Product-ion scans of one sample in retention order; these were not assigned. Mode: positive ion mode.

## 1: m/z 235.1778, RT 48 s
+++ above 50% of base peak: [235.1785]
+ below 15%: [156.3813]

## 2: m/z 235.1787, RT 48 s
+++ above 50% of base peak: [235.1778]
++ 15-50%: [173.0828]
+ below 15%: [217.1079 192.9470]

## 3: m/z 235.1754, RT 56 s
+++ above 50% of base peak: [86.0986]
++ 15-50%: [216.1425 100.9881]

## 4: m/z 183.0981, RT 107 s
+++ above 50% of base peak: [183.0970 159.9686]
++ 15-50%: [177.9794]
+ below 15%: [167.9122 151.0430 141.9579 125.1315 123.0459 113.9714 107.0540]

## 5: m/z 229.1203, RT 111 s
+++ above 50% of base peak: [229.1180 183.1127]
++ 15-50%: [181.9641 175.1097 118.0839 116.0740 86.0948]

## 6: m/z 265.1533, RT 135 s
+++ above 50% of base peak: [265.1518]
++ 15-50%: [248.0845 167.0958 147.0799 136.0756 121.0799 120.0817 91.0537]
+ below 15%: [205.0769 130.0464]

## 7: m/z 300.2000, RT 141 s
+++ above 50% of base peak: [283.1738]
++ 15-50%: [181.0475 89.0580]
+ below 15%: [284.1721 283.0206 269.9225 257.2493 255.0521 243.8327 177.1058]

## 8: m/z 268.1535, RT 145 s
+++ above 50% of base peak: [268.1556]
++ 15-50%: [226.1024]
+ below 15%: [164.0504]

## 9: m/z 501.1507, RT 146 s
+++ above 50% of base peak: [501.1538]
+ below 15%: [439.0318 435.2874 393.0019 383.0822 381.8703 375.0065 373.0937 356.9087 334.9780 284.8740 234.9290 233.9030 195.0516]

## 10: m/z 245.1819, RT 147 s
+++ above 50% of base peak: [245.1844]
++ 15-50%: [86.0992]
+ below 15%: [229.1174 227.1539 124.0887 96.0456]

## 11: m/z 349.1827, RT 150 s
+++ above 50% of base peak: [349.1823]
++ 15-50%: [185.0791]
+ below 15%: [338.9933 307.9099 299.1183 187.0831 186.0932]

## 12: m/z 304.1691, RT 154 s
+++ above 50% of base peak: [304.1650]
++ 15-50%: [260.1590 258.1666 205.0925 188.0743]
+ below 15%: [259.1385 240.0111 206.1111 206.0920]

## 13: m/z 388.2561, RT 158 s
+++ above 50% of base peak: [388.2592 371.2228]
++ 15-50%: [372.2315 207.1427 177.1068 89.0606]
+ below 15%: [373.4446 373.2283 372.3179 371.2867 327.1878 292.9167 215.0583 189.1192 188.1205 179.1454 133.0840 91.0770]

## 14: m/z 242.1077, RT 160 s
+++ above 50% of base peak: [242.1092]
++ 15-50%: [226.1844 223.0947 220.9689 207.1474 175.0594 167.0969 158.9825]

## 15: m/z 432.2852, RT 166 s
+++ above 50% of base peak: [415.2496]
++ 15-50%: [413.2352 313.0919 249.1136 177.1209 89.0598]
+ below 15%: [418.2987 417.2569 398.2600 390.1400 375.2529 313.7173 287.9983 272.1641 224.9387 222.8153 133.0851 106.0458]

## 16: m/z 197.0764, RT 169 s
+++ above 50% of base peak: [197.0762]
++ 15-50%: [181.0821 180.0167 175.0298 174.9763 169.1574 137.0904 95.0455]
+ below 15%: [159.9682]

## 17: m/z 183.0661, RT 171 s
+++ above 50% of base peak: [183.0630 155.0708 123.0441 95.0507]
++ 15-50%: [97.9688]

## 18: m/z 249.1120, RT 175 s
+++ above 50% of base peak: [231.1189 204.0795 190.0585 187.0760 159.0789 156.0616]
++ 15-50%: [170.0726]

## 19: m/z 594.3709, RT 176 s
+++ above 50% of base peak: [594.3662 577.3439]
++ 15-50%: [578.3436 177.1095 133.0846]
+ below 15%: [592.1763 575.2593 570.1521 371.1390 353.1637 342.9597 339.2075 338.0995 299.0524 275.1230 235.1409 223.1466 90.0685]

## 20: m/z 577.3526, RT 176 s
+++ above 50% of base peak: [577.3474]
++ 15-50%: [546.2706 515.1761 475.0669 425.1113 339.2289 323.0760 287.0518 260.0861 239.1490 195.1168 190.1203 189.1145 177.1058 145.0858]
+ below 15%: [457.0547 429.1129 425.0813]

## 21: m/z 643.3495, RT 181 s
+++ above 50% of base peak: [643.3491]
+ below 15%: [605.1492 602.0112 546.8228 533.0008 494.2729 441.2817 431.1147 405.0804 396.4747 359.1482 293.1326 283.1799 275.0775 265.9451 218.9736 159.0047 133.0877]

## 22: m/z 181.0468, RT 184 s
+++ above 50% of base peak: [181.0504]
++ 15-50%: [91.0559]
+ below 15%: [177.9829 176.9825 154.1115 153.0847 153.0583 141.9577 97.0601]

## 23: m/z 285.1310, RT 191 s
+++ above 50% of base peak: [285.1300]
++ 15-50%: [200.0341]
+ below 15%: [283.1600 269.2368 265.1350 245.0660 231.0630 226.1119 221.1134 181.0472 175.0801 167.1037 167.0203]

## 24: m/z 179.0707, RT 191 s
+++ above 50% of base peak: [179.0668]
++ 15-50%: [161.0591 119.0500]
+ below 15%: [148.0458]

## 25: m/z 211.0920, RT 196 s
+++ above 50% of base peak: [211.0916]
+ below 15%: [177.0528 167.1163 167.0747 95.0848]

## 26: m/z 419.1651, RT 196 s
+++ above 50% of base peak: [265.1049 235.0963 217.0818 205.0884 173.0574]
++ 15-50%: [415.0233 401.1522 384.1512 371.1523 319.0986 291.1015 271.0590 266.1133 242.0981 214.0588 190.0598 177.0533 167.0728]

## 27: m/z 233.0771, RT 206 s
+++ above 50% of base peak: [233.0792]
++ 15-50%: [86.0946]
+ below 15%: [229.0184 211.0259 101.0573]

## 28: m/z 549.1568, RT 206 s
+++ above 50% of base peak: [549.1634]
+ below 15%: [547.1841 432.2890 419.0671 349.1897 327.1963 321.9318 311.1408 306.8940 256.8836 247.9471 241.1030 220.0395 207.0716 196.1308 177.1080 125.0632 89.0600]

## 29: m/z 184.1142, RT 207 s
+++ above 50% of base peak: [184.1141 161.0981]
++ 15-50%: [159.9712 145.1015 141.9576 113.9651 97.9678]
+ below 15%: [181.1247 179.1151 163.1062]

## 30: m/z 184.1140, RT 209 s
+++ above 50% of base peak: [184.1131]
++ 15-50%: [161.0977]
+ below 15%: [177.9744 163.1162 162.1044 159.9591 154.0624 143.0894 125.0321]

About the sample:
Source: Homo sapiens
MS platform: maXis
Preparation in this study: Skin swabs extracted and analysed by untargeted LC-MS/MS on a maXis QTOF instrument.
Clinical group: psoriasis
Material: skin swab
Study: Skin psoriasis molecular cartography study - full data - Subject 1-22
